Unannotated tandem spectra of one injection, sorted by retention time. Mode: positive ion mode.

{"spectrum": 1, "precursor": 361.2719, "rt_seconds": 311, "ions": [[119.0842, 50], [121.1031, 39], [166.1729, 74], [169.1039, 32], [249.1784, 66], [277.0888, 72], [303.3097, 52], [334.3147, 43], [337.8882, 79], [345.2291, 56], [345.2823, 52], [348.1014, 47], [359.2032, 52], [359.2565, 70], [361.2732, 999]]}

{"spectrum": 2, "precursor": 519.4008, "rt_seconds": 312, "ions": [[95.0880, 152], [127.0757, 165], [129.0563, 237], [135.0785, 192], [137.0595, 224], [175.1485, 176], [199.1497, 176], [207.2160, 141], [237.1813, 210], [243.1684, 165], [247.1710, 152], [249.1837, 195], [261.2260, 240], [271.2015, 202], [279.2130, 149], [279.2366, 333], [339.2657, 210], [343.2576, 136], [345.2746, 474], [359.2913, 160], [363.2889, 152], [366.2514, 136], [371.2949, 290], [405.3020, 330], [407.3185, 176], [455.3897, 168], [469.3495, 155], [483.3845, 149], [487.4135, 165], [499.3718, 282], [501.3957, 522], [503.4111, 277], [505.4215, 320], [516.3763, 424], [517.3845, 999], [519.3953, 618]]}

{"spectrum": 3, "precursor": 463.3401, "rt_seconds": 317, "ions": [[157.0942, 20], [175.1491, 28], [183.0997, 477], [184.1062, 62], [195.1447, 32], [205.1953, 21], [209.1167, 63], [209.1568, 20], [211.1300, 34], [223.1757, 29], [239.1606, 204], [240.1720, 20], [245.2376, 23], [247.1660, 190], [249.1806, 20], [289.2325, 24], [293.2194, 26], [295.2361, 21], [301.2130, 38], [303.2332, 159], [304.2418, 38], [307.2712, 19], [319.2538, 28], [321.2375, 37], [401.3368, 50], [403.3598, 60], [409.3221, 20], [413.3378, 21], [415.3563, 28], [421.3694, 25], [431.3548, 49], [445.3310, 42], [449.3617, 77], [460.3457, 21], [461.3554, 126], [463.3398, 999]]}

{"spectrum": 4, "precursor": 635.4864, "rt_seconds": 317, "ions": [[317.2098, 19], [319.2638, 20], [339.2501, 102], [353.2272, 26], [354.2355, 16], [355.2412, 16], [615.4564, 16], [632.4534, 85], [633.3336, 19], [633.4021, 19], [633.4696, 762], [635.4861, 999]]}

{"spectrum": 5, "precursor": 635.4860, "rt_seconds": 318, "ions": [[140.0725, 11], [279.2372, 10], [299.2579, 13], [317.2047, 9], [319.2302, 38], [320.2231, 13], [333.2050, 9], [337.2290, 17], [339.2533, 47], [353.2287, 11], [463.8474, 12], [595.3353, 10], [597.3594, 27], [616.4706, 11], [617.4688, 13], [632.4593, 77], [633.3718, 12], [633.4702, 432], [635.4852, 999]]}

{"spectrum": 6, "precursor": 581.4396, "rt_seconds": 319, "ions": [[81.0736, 24], [126.0983, 26], [149.1325, 31], [153.0274, 20], [159.1175, 21], [205.2633, 29], [277.2140, 20], [279.2220, 50], [297.1684, 21], [299.1408, 78], [299.1785, 30], [300.1889, 29], [309.1404, 26], [331.2533, 26], [337.2090, 30], [359.2239, 29], [371.3002, 27], [389.2734, 24], [407.3180, 29], [453.2991, 22], [457.2932, 23], [532.3374, 20], [543.4656, 24], [545.4219, 22], [547.4377, 35], [551.7603, 22], [560.4711, 33], [561.4276, 20], [561.4796, 24], [562.4836, 24], [564.4319, 21], [578.3979, 80], [579.2564, 23], [579.3347, 36], [579.4227, 243], [581.4385, 999]]}

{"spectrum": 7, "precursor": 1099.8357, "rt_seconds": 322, "ions": [[557.3784, 51], [558.3839, 31], [559.3959, 143], [560.4079, 35], [561.4131, 999], [562.4143, 346], [563.4276, 168], [564.4277, 32], [615.4628, 29], [631.4510, 34], [632.4529, 21], [633.4741, 50], [635.4852, 30]]}

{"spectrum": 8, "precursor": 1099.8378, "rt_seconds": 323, "ions": [[287.1624, 21], [491.3643, 30], [533.3865, 23], [557.3834, 46], [559.3958, 149], [561.4112, 999], [562.4130, 372], [563.4263, 225], [564.4293, 32], [579.4191, 43], [583.3833, 31], [613.4366, 29], [615.4495, 30], [631.4554, 112], [632.4653, 49], [633.4650, 122], [634.4681, 57], [635.4805, 74], [636.4868, 40]]}

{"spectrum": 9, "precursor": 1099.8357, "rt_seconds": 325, "ions": [[559.3975, 59], [561.4122, 999], [562.4158, 351], [563.4261, 171], [564.4315, 49], [631.4543, 21], [633.4679, 36], [635.4860, 21]]}

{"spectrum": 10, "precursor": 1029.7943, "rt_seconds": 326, "ions": [[489.3544, 25], [491.3712, 168], [492.3749, 66], [559.3965, 64], [560.4002, 26], [561.4131, 999], [562.4155, 373], [563.4261, 176], [564.4293, 49]]}

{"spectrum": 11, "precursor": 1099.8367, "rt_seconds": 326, "ions": [[339.2470, 25], [559.3963, 96], [560.4023, 43], [561.4130, 999], [562.4160, 330], [563.4263, 231], [564.4327, 58], [629.4357, 21], [631.4550, 31], [633.4692, 75], [634.4714, 24], [635.4821, 34]]}

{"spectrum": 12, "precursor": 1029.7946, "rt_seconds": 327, "ions": [[339.2527, 21], [491.3711, 129], [492.3754, 48], [557.3835, 21], [559.3943, 90], [560.4009, 30], [561.4127, 999], [562.4153, 334], [563.4265, 168], [564.4310, 52]]}

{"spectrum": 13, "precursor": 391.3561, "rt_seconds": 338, "ions": [[79.0593, 84], [95.0819, 82], [111.1168, 87], [123.1173, 77], [124.1199, 62], [135.0867, 45], [141.0867, 104], [143.1075, 74], [161.1296, 82], [165.1678, 57], [167.1091, 74], [171.1146, 79], [172.1187, 74], [179.1385, 77], [221.1554, 99], [234.9745, 69], [236.2533, 87], [248.0626, 77], [251.1947, 74], [264.2514, 82], [265.2181, 183], [279.2299, 106], [293.2397, 74], [294.2553, 79], [303.1823, 99], [307.2574, 158], [308.2678, 84], [323.2891, 54], [347.1979, 69], [347.2956, 72], [353.3026, 99], [371.1901, 52], [377.1707, 62], [389.3380, 94], [391.3583, 999]]}

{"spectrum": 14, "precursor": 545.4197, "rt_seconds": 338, "ions": [[101.0608, 36], [111.0819, 37], [137.0949, 43], [141.0904, 36], [141.1314, 40], [165.1319, 35], [191.1799, 48], [227.2071, 48], [233.1525, 39], [235.1659, 39], [243.1279, 46], [251.2499, 35], [253.1989, 58], [257.2472, 36], [277.2153, 36], [281.2508, 133], [291.1996, 37], [299.2537, 70], [300.2554, 59], [319.2205, 51], [319.2705, 37], [327.2903, 52], [339.1599, 40], [360.2361, 37], [460.4285, 44], [475.3951, 65], [489.4195, 54], [501.1317, 40], [506.4318, 99], [507.3486, 36], [507.4391, 46], [511.4081, 78], [524.4434, 119], [529.4271, 107], [543.4033, 854], [545.4143, 999]]}

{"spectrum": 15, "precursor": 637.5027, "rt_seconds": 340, "ions": [[114.0663, 12], [118.0861, 8], [185.9631, 8], [189.0108, 7], [195.1010, 8], [196.0684, 8], [213.1308, 8], [243.7661, 8], [276.1767, 8], [296.2289, 9], [309.1579, 8], [310.6889, 9], [321.2401, 10], [323.2621, 9], [337.2417, 12], [353.2298, 9], [354.2325, 16], [355.2397, 20], [357.2427, 14], [425.1252, 8], [437.3476, 9], [446.3308, 9], [460.3821, 9], [572.3544, 8], [590.3593, 10], [599.4672, 11], [601.3580, 10], [601.5041, 8], [616.4662, 9], [617.4683, 18], [618.3651, 9], [619.4870, 16], [633.4766, 24], [634.4772, 315], [635.4858, 256], [637.5034, 999]]}

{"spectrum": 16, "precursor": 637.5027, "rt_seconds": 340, "ions": [[140.0706, 6], [339.2462, 7], [355.2437, 11], [461.3543, 6], [462.2463, 5], [617.4687, 9], [623.4589, 5], [633.4752, 11], [634.4011, 7], [634.4733, 138], [635.4874, 200], [637.5026, 999]]}

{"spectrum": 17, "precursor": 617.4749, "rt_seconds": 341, "ions": [[245.2263, 31], [263.2390, 37], [281.2487, 88], [282.2540, 26], [299.2596, 172], [300.2589, 25], [335.2175, 46], [337.2340, 75], [339.2507, 62], [540.0084, 39], [614.4437, 25], [615.4612, 883], [617.4762, 999]]}

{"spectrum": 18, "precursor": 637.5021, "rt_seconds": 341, "ions": [[109.1021, 6], [121.1086, 6], [201.1523, 7], [203.1337, 9], [217.1953, 6], [220.1112, 6], [228.2694, 6], [263.2343, 7], [278.2235, 6], [329.2573, 6], [339.2512, 16], [341.1762, 6], [354.2350, 9], [355.2456, 27], [357.1972, 8], [359.2536, 10], [361.2374, 13], [375.1386, 6], [517.3961, 6], [537.3790, 6], [566.3095, 6], [572.3559, 8], [573.3392, 10], [574.3737, 6], [574.4807, 9], [597.4026, 10], [599.3546, 10], [601.4861, 9], [616.3682, 7], [616.4669, 6], [621.4423, 6], [623.4351, 6], [634.4729, 115], [635.2047, 7], [635.4792, 176], [637.5024, 999]]}

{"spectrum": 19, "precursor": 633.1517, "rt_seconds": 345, "ions": [[157.1225, 23], [224.0630, 28], [225.0426, 76], [225.0706, 37], [253.1824, 27], [299.0811, 35], [299.2550, 48], [301.2615, 21], [317.2742, 39], [332.2813, 22], [333.2011, 35], [337.1552, 36], [338.1854, 24], [353.2339, 27], [354.1091, 23], [355.0659, 44], [355.2338, 24], [356.0708, 81], [357.0612, 50], [371.0949, 22], [372.1062, 28], [373.0961, 93], [385.3633, 23], [447.1254, 37], [448.3462, 23], [473.3561, 53], [520.3594, 23], [555.4433, 30], [569.9611, 24], [594.4272, 34], [613.4718, 34], [615.4608, 63], [617.4712, 24], [630.4859, 63], [631.4537, 135], [633.1495, 999]]}

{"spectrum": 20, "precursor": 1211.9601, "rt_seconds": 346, "ions": [[615.4568, 86], [616.4619, 37], [617.4755, 999], [618.4799, 361], [619.4822, 125], [620.4922, 36]]}

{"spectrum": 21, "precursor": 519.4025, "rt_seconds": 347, "ions": [[237.1462, 92], [239.1622, 957], [240.1656, 112], [247.1685, 85], [257.1677, 20], [275.1984, 21], [293.2082, 75], [303.2294, 217], [304.2391, 29], [321.2436, 36], [391.3615, 25], [467.3920, 23], [485.4094, 21], [487.4112, 24], [517.3898, 186], [519.4039, 999]]}

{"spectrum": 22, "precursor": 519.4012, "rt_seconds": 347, "ions": [[237.1459, 69], [238.1503, 32], [239.1626, 999], [240.1651, 159], [247.1697, 73], [265.1794, 21], [293.2114, 50], [303.2285, 198], [304.2321, 36], [321.2402, 32], [377.2670, 47], [503.4121, 37], [505.4251, 38], [517.3922, 166], [519.4031, 780]]}

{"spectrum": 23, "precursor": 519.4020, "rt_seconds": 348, "ions": [[237.1439, 46], [239.1614, 999], [240.1657, 175], [257.1738, 30], [303.2299, 254], [304.2275, 24], [321.2388, 28], [377.2657, 34], [517.3910, 51], [519.4025, 766]]}

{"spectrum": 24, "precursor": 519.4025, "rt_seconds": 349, "ions": [[239.1624, 999], [240.1670, 130], [257.1711, 31], [303.2302, 264], [304.2315, 28], [469.4127, 22], [503.4155, 43], [505.4299, 62], [517.3922, 40], [519.4020, 962]]}

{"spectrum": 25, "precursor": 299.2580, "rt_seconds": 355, "ions": [[83.0871, 826], [95.0878, 531], [97.1036, 569], [99.0799, 168], [107.0879, 137], [109.1018, 175], [111.1186, 435], [115.0746, 183], [119.0874, 183], [121.0994, 117], [123.0827, 155], [123.1183, 168], [125.0950, 180], [125.1331, 150], [133.1006, 226], [135.1183, 308], [141.1317, 425], [151.1110, 214], [155.1436, 369], [161.1315, 285], [163.1511, 175], [167.1449, 122], [168.1531, 122], [175.1487, 219], [179.1449, 180], [184.1464, 122], [207.1730, 150], [245.2271, 620], [253.2512, 633], [262.2227, 168], [263.2390, 613], [279.2306, 226], [280.2348, 122], [281.2464, 999], [282.2565, 348], [299.2537, 902]]}

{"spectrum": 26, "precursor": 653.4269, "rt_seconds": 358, "ions": [[111.1178, 25], [186.0210, 25], [197.1555, 30], [213.0464, 27], [230.0427, 33], [239.1090, 26], [245.0528, 40], [245.2301, 29], [263.2419, 35], [267.0888, 39], [279.2271, 42], [281.2478, 419], [298.1068, 28], [299.2241, 24], [299.2582, 268], [317.2729, 53], [337.1671, 36], [338.3391, 55], [357.1748, 42], [371.1725, 64], [372.1751, 56], [372.9782, 30], [373.1864, 234], [374.1935, 42], [375.1814, 179], [389.1826, 158], [390.1868, 41], [391.1994, 999], [392.1997, 396], [393.1951, 472], [394.2014, 73], [405.3818, 42], [577.4763, 54], [651.4097, 53], [651.4648, 33], [653.4289, 385]]}

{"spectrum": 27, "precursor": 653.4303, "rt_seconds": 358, "ions": [[233.2253, 28], [245.2253, 20], [263.2331, 81], [271.0850, 22], [281.2491, 192], [299.2191, 21], [299.2583, 118], [317.2676, 74], [338.3441, 22], [371.1733, 77], [373.1894, 174], [374.1916, 31], [375.1837, 71], [389.1776, 119], [390.1916, 22], [391.1990, 999], [392.2014, 224], [393.1956, 370], [394.2080, 46], [395.1931, 32], [577.4794, 28], [579.5038, 25], [651.3848, 23], [651.4349, 44], [653.4279, 552]]}

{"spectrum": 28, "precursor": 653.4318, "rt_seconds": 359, "ions": [[99.0823, 21], [133.1039, 28], [163.1515, 23], [170.9974, 45], [172.9922, 31], [179.1868, 20], [185.1545, 22], [229.0362, 26], [230.0509, 21], [233.0463, 24], [245.2302, 41], [263.2397, 54], [281.2491, 214], [297.2421, 25], [299.2610, 166], [301.0903, 20], [317.2411, 23], [317.2696, 88], [355.1783, 28], [371.1746, 115], [373.1895, 235], [374.1856, 55], [375.1825, 54], [389.1829, 112], [390.1836, 27], [391.1998, 999], [392.2021, 283], [393.1943, 408], [394.2007, 128], [579.5159, 20], [597.5014, 20], [629.6784, 39], [651.4337, 31], [653.4299, 547]]}

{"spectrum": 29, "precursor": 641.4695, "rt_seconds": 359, "ions": [[101.0744, 20], [136.1733, 18], [159.0800, 22], [181.0213, 22], [185.1529, 16], [211.0473, 24], [264.2404, 23], [277.1843, 20], [281.2401, 20], [299.2582, 34], [309.2370, 31], [311.3029, 25], [312.1342, 18], [315.2901, 29], [319.1475, 18], [323.1424, 19], [339.1156, 16], [342.1545, 21], [358.9474, 20], [359.2176, 34], [360.3154, 22], [361.2339, 430], [362.2289, 47], [364.1656, 16], [365.2623, 16], [384.1983, 25], [384.2543, 19], [407.1712, 27], [473.3991, 19], [561.4891, 22], [598.3885, 26], [599.9883, 30], [625.3878, 19], [639.4532, 57], [639.6119, 43], [641.4720, 999]]}

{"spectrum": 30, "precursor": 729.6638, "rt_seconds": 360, "ions": [[83.0879, 109], [111.1206, 109], [119.0827, 109], [125.1280, 195], [129.0696, 125], [131.0492, 122], [132.1026, 290], [140.0678, 119], [143.1101, 214], [153.1352, 165], [155.1416, 218], [165.1311, 198], [167.1420, 125], [181.1599, 171], [185.1167, 125], [209.0741, 142], [241.2369, 109], [263.2354, 343], [281.2484, 999], [284.2625, 152], [299.2590, 557], [300.2600, 115], [317.2713, 165], [335.3359, 112], [337.2716, 125], [377.3772, 132], [378.3806, 119], [395.3886, 250], [412.3546, 139], [461.2336, 112], [562.3420, 162], [619.4980, 458], [663.4644, 340], [686.4336, 181], [726.4860, 119], [727.9872, 181]]}

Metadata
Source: Homo sapiens
Instrument: maXis
Preparation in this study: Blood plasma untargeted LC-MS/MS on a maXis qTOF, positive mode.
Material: blood plasma
Time: 360 min after dosing
Treatment: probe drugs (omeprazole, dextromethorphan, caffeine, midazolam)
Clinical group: after antibiotics
Method: LC-MS/MS positive mode maXis
Title: INN - Drug Metabolism Blood
